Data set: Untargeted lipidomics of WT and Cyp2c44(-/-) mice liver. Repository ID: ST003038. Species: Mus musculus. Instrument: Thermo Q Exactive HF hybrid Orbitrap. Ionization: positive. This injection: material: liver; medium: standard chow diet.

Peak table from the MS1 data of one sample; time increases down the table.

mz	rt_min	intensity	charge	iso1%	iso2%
1527.3992	10.29	7.4e6	1	104	70
226.2041	10.29	4.4e6	-	-	-
226.2113	10.29	3.1e6	-	-	-
605.5493	10.29	3.0e6	1	51	-
226.4548	10.29	2.7e6	-	-	-
226.4621	10.29	2.0e6	-	-	-
872.4093	10.29	1.5e6	-	-	-
1502.3865	10.29	1.4e6	-	-	-
885.2975	10.29	1.4e6	-	-	-
981.8674	10.30	5.5e6	-	-	-
219.7004	10.30	4.3e6	2	19	-
219.7073	10.30	3.1e6	-	-	-
219.9513	10.30	2.7e6	-	-	-
579.5343	10.30	2.1e6	-	-	-
804.7840	10.30	1.9e6	1	68	-
219.9581	10.30	1.8e6	-	-	-
944.8644	10.32	7.5e6	1	66	-
778.7660	10.32	4.1e6	1	56	-
604.6030	10.32	1.3e6	-	-	-
822.7924	10.32	1.0e6	-	-	-
848.8101	10.32	1.0e6	1	76	-
830.8010	10.32	8.8e5	1	55	-
982.8787	10.34	7.9e6	1	65	-
964.8692	10.34	5.3e6	1	75	-
916.9077	10.34	3.5e6	1	60	-
810.6854	10.34	1.7e6	1	26	-
990.8849	10.34	1.6e6	-	-	-
970.8804	10.34	1.6e6	1	67	-
1279.1807	10.34	1.1e6	1	106	77
1047.9124	10.34	1.1e6	1	73	-
1411.2139	10.34	9.0e5	1	101	-
914.8553	10.35	6.9e6	1	68	-
589.5551	10.35	1.5e6	-	-	-
845.7953	10.35	1.1e6	-	-	-
866.8189	10.37	8.0e6	1	68	21
285.2212	10.37	5.4e6	1	25	-
938.8533	10.37	4.5e6	1	74	-
563.5399	10.37	3.8e6	1	50	-
819.7806	10.37	1.6e6	-	-	-
1082.9475	10.38	5.6e6	1	76	30
1325.2690	10.38	3.2e6	-	-	-
537.5233	10.38	2.9e6	1	34	-
809.6831	10.38	2.1e6	-	-	-
1026.9966	10.38	1.2e6	1	79	-
694.6509	10.38	1.1e6	-	-	-
1034.9130	10.38	9.4e5	-	-	-
664.4580	10.38	8.9e5	-	-	-
386.3778	10.39	6.2e6	1	31	-
1019.9545	10.39	2.9e6	1	69	-
243.2108	10.39	2.1e6	-	-	-
1008.8949	10.39	2.0e6	1	66	-
1309.2466	10.39	1.5e6	1	93	-
674.6725	10.39	1.5e6	-	-	-
1303.2030	10.39	1.4e6	-	-	-
257.2263	10.39	1.3e6	-	-	-
203.1793	10.39	9.7e5	-	-	-
940.8691	10.41	4.4e6	1	69	-
1276.1892	10.41	2.0e6	-	-	-
1557.4456	10.41	1.9e6	1	104	-
226.7081	10.41	1.1e6	-	-	-
287.2730	10.41	1.1e6	-	-	-
371.1157	10.41	1.0e6	-	-	-
367.5999	10.41	9.6e5	-	-	-
642.6195	10.42	6.9e6	1	48	-
850.8255	10.42	3.6e6	1	59	-
419.3154	10.42	2.5e6	1	27	-
972.8955	10.42	2.4e6	1	64	-
680.4816	10.42	2.3e6	1	42	-
663.4548	10.42	1.7e6	-	-	-
876.8413	10.42	1.6e6	1	62	-
391.2841	10.42	1.2e6	-	-	-
569.4931	10.42	1.1e6	1	46	-
369.2271	10.42	9.3e5	-	-	-
942.8855	10.44	7.5e6	1	70	-
806.7983	10.44	7.0e6	1	64	18
946.8802	10.44	6.4e6	1	67	-
1127.0615	10.44	3.6e6	1	90	-
992.9017	10.44	2.3e6	1	74	-
832.8138	10.44	2.1e6	1	57	-
383.3670	10.44	2.0e6	-	-	-
824.8093	10.44	1.8e6	1	62	-
1010.9088	10.44	1.7e6	1	64	-
858.8296	10.44	1.2e6	1	57	-
338.3417	10.44	1.1e6	-	-	-
920.8659	10.45	9.2e6	1	63	22
1114.9734	10.45	2.0e6	1	69	37
1012.9264	10.45	1.5e6	1	77	-
1347.2429	10.45	1.0e6	1	103	50
591.5713	10.47	2.9e6	1	43	-
894.8497	10.47	2.8e6	1	64	22
1098.9428	10.47	2.6e6	-	-	-
565.5560	10.49	3.7e6	1	40	-
968.9005	10.49	2.2e6	1	65	-
847.8151	10.49	1.4e6	-	-	-
1110.9793	10.50	1.2e6	1	78	32
878.8568	10.52	3.2e6	1	68	-
970.9168	10.52	2.6e6	1	65	-
904.8728	10.52	1.6e6	1	62	-
259.2057	10.52	9.8e5	-	-	-
974.9111	10.53	1.8e6	1	70	-
1323.2638	10.55	5.4e6	1	94	-
948.8951	10.55	2.1e6	1	64	-
852.8407	10.55	2.0e6	1	57	-
421.3463	10.55	1.9e6	1	34	-
860.8456	10.55	1.3e6	1	73	-
1064.9387	10.57	7.8e6	1	101	-
1090.9528	10.57	6.1e6	1	82	-
834.8297	10.57	2.6e6	1	59	-
619.6031	10.57	1.7e6	1	51	-
1014.9428	10.57	1.3e6	1	76	-
988.9281	10.59	6.7e6	1	70	27
920.7727	10.59	2.7e6	1	67	-
1038.9227	10.59	2.4e6	1	84	-
1081.9144	10.59	1.2e6	-	-	-
870.7567	10.59	1.2e6	-	-	-
808.8134	10.59	8.9e5	-	-	-
894.7570	10.59	8.8e5	1	67	-
962.9124	10.60	8.2e6	1	69	23
593.5872	10.60	1.8e6	1	49	-
932.9060	10.60	9.0e5	1	71	-
936.8971	10.62	1.9e6	-	-	-
906.8883	10.62	1.8e6	1	69	-
1052.9387	10.64	3.4e6	1	77	35
896.7722	10.64	2.9e6	1	60	-
922.7869	10.64	2.8e6	-	-	-
972.9330	10.64	2.7e6	1	68	-
335.2733	10.64	1.5e6	1	30	-
1261.1697	10.64	1.1e6	1	98	-
880.8723	10.66	1.1e6	-	-	-
793.6874	10.69	6.4e6	1	59	18
537.4452	10.69	1.4e6	1	48	-
1149.0303	10.69	9.0e5	1	72	-
1049.9282	10.71	9.1e6	1	80	31
894.8870	10.71	5.7e6	1	63	22
1108.9966	10.71	1.3e6	1	76	-
266.7336	10.71	1.2e6	-	-	-
266.9844	10.71	1.0e6	-	-	-
1080.9678	10.75	5.1e6	1	83	34
872.7724	10.76	6.0e6	-	-	-
898.7872	10.76	3.5e6	1	62	-
974.9486	10.76	2.1e6	1	72	-
461.3622	10.76	1.3e6	-	-	-
1090.9526	10.78	2.2e6	1	72	-
380.2280	10.78	1.6e6	-	-	-
285.2576	10.78	1.5e6	1	21	-
436.2539	10.78	1.1e6	1	28	-
948.9327	10.80	3.0e6	1	65	-
1065.9411	10.80	2.4e6	-	-	-
1077.9573	10.80	1.1e6	1	90	38
1053.9413	10.87	9.9e5	-	-	-
610.5416	10.89	1.8e6	-	-	-
1399.3109	10.91	5.7e6	1	113	63
1092.9682	10.91	5.2e6	1	80	-
354.2852	10.91	1.3e6	1	29	-
834.6026	11.02	2.9e6	1	56	-
806.5713	11.04	6.4e6	-	-	-
760.5856	11.04	6.3e6	1	42	12
782.5713	11.04	4.9e6	1	52	-
768.5556	11.04	2.6e6	-	-	-
787.6061	11.04	2.5e6	-	-	-
336.2018	11.04	2.3e6	-	-	-
765.5276	11.04	1.7e6	-	-	-
808.5823	11.04	1.6e6	1	37	-
1094.9839	11.06	9.0e6	1	77	33
612.5573	11.07	9.5e5	-	-	-
322.1862	11.15	1.7e6	-	-	-
297.2426	11.15	1.2e6	1	21	-
766.5365	11.16	9.7e5	-	-	-
764.5243	11.18	3.4e6	-	-	-
904.5932	11.18	1.3e6	-	-	-
788.6139	11.18	1.3e6	-	-	-
790.5383	11.18	9.3e5	-	-	-
793.5589	11.20	1.4e6	-	-	-
786.6025	11.26	5.1e6	-	-	-
214.0895	11.26	4.1e6	1	12	-
634.5417	11.26	1.4e6	1	42	-
810.6025	11.28	3.7e6	1	50	24
807.5747	11.28	3.3e6	-	-	-
792.5553	11.28	2.5e6	-	-	-
769.5591	11.28	1.2e6	1	34	-
734.5710	11.28	9.5e5	-	-	-
448.3500	11.31	3.1e6	-	-	-
433.3310	11.31	1.2e6	-	-	-
383.3306	11.33	1.0e6	1	31	-
374.2172	11.33	1.0e6	-	-	-
238.0864	11.35	1.6e6	-	-	-
662.5731	11.35	1.5e6	-	-	-
636.5572	11.42	1.3e6	-	-	-
638.5730	11.42	9.7e5	-	-	-
278.1600	11.48	1.2e6	-	-	-
364.2331	11.98	9.6e5	-	-	-
318.1913	11.99	3.3e6	1	18	-
304.1756	11.99	2.0e6	-	-	-
392.2279	11.99	1.9e6	-	-	-
438.2921	11.99	1.5e6	1	25	-
348.2017	11.99	1.5e6	-	-	-
403.4257	11.99	1.4e6	1	24	-
306.1912	11.99	1.3e6	-	-	-
420.2590	11.99	1.3e6	-	-	-
334.1861	12.01	3.6e6	-	-	-
